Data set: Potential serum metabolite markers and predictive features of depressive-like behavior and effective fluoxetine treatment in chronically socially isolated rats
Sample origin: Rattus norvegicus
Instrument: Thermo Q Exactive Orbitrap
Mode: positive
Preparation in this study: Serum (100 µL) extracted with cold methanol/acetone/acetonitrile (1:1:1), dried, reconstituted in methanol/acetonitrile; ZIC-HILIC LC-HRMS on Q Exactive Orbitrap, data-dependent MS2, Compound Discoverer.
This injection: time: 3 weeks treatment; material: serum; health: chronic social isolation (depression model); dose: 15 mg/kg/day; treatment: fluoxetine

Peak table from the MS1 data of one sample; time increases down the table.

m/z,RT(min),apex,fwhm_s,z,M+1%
301.1387,4.99,9.1e4,17,-,-
335.2977,4.99,8.8e4,13,-,-
288.2525,4.99,8.2e4,17,-,-
250.0377,4.99,6.5e4,17,-,-
141.0180,4.99,5.5e4,20,-,-
180.1017,4.99,5.4e4,17,-,-
95.0126,4.99,5.1e4,20,-,-
378.3203,4.99,4.8e4,17,-,-
296.0039,4.99,4.3e4,13,-,-
243.1333,4.99,4.2e4,26,-,-
274.0225,4.99,3.5e4,17,-,-
308.1697,4.99,3.2e4,20,-,-
173.0782,4.99,2.6e4,27,-,-
252.0532,4.99,2.5e4,17,-,-
300.9593,4.99,2.4e4,13,-,-
194.0657,5.04,6.1e5,17,1,7
177.0392,5.04,6.0e5,17,1,7
86.0598,5.04,2.8e5,187,-,-
564.0641,5.04,8.6e4,17,-,-
145.1010,5.04,4.7e4,13,-,-
136.1119,5.04,4.4e4,17,-,-
113.0232,5.04,3.5e4,20,-,-
111.0075,5.04,2.9e4,17,-,-
347.0664,5.04,2.7e4,27,-,-
133.0628,5.04,2.4e4,23,-,-
572.3410,5.04,2.3e4,20,-,-
319.1381,5.04,2.1e4,33,-,-
172.1329,5.04,1.9e4,30,-,-
204.1381,5.10,1.0e6,13,1,13
134.0963,5.10,1.0e6,17,1,10
173.0959,5.10,2.2e5,17,-,-
265.1099,5.10,1.8e5,17,-,-
569.1402,5.10,1.5e5,13,-,-
238.1096,5.10,1.1e5,30,-,-
156.1381,5.10,8.3e4,20,-,-
574.0958,5.10,7.1e4,13,-,-
267.1065,5.10,4.6e4,13,-,-
537.1338,5.10,3.5e4,13,-,-
240.1953,5.10,3.4e4,26,-,-
496.4145,5.10,3.1e4,17,-,-
